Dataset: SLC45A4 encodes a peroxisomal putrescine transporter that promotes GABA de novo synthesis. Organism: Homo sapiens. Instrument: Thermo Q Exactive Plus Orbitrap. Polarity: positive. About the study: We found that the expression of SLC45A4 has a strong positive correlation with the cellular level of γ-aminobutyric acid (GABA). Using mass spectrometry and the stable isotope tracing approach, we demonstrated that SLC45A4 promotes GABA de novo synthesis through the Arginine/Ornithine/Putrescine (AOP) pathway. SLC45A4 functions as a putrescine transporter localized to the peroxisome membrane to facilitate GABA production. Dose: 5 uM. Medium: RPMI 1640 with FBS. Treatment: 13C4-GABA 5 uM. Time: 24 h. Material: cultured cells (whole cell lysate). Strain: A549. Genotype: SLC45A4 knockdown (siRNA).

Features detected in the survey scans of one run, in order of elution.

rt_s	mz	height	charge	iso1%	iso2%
670	598.067	2.8e5	-	-	-
670	286.248	3.5e4	-	-	-
670	479.981	5.7e4	-	-	-
670	423.031	5.3e4	-	-	-
671	180.159	3.0e4	-	-	-
671	599.070	4.8e4	-	-	-
672	366.040	1.9e5	1	14	-
672	399.144	1.7e5	1	17	-
672	464.018	1.3e5	1	16	-
672	367.134	1.1e5	-	-	-
672	401.050	6.1e4	-	-	-
672	485.999	4.5e4	-	-	-
672	360.032	3.8e4	-	-	-
672	304.066	6.2e4	-	-	-
672	458.001	4.5e4	-	-	-
672	665.127	3.1e4	-	-	-
672	501.964	3.9e4	-	-	-
676	402.210	3.1e4	-	-	-
677	180.109	5.1e4	-	-	-
678	420.278	8.0e4	-	-	-
678	335.181	5.1e4	-	-	-
680	300.937	2.3e5	-	-	-
683	401.206	1.1e5	-	-	-
684	281.942	4.2e4	-	-	-
684	149.128	5.2e4	-	-	-
684	445.382	3.6e4	-	-	-
684	373.175	4.2e4	-	-	-
691	181.164	8.5e4	-	-	-
691	151.168	5.4e4	-	-	-
692	567.931	3.0e4	-	-	-
693	529.985	1.4e5	-	-	-
694	240.916	4.7e4	-	-	-
694	551.967	5.4e4	-	-	-
694	337.898	3.8e4	-	-	-
694	179.155	1.4e5	-	-	-
695	181.168	4.0e4	-	-	-
696	135.140	3.8e4	-	-	-
697	132.140	3.0e4	-	-	-
698	306.870	3.3e4	-	-	-
702	193.122	8.2e4	-	-	-
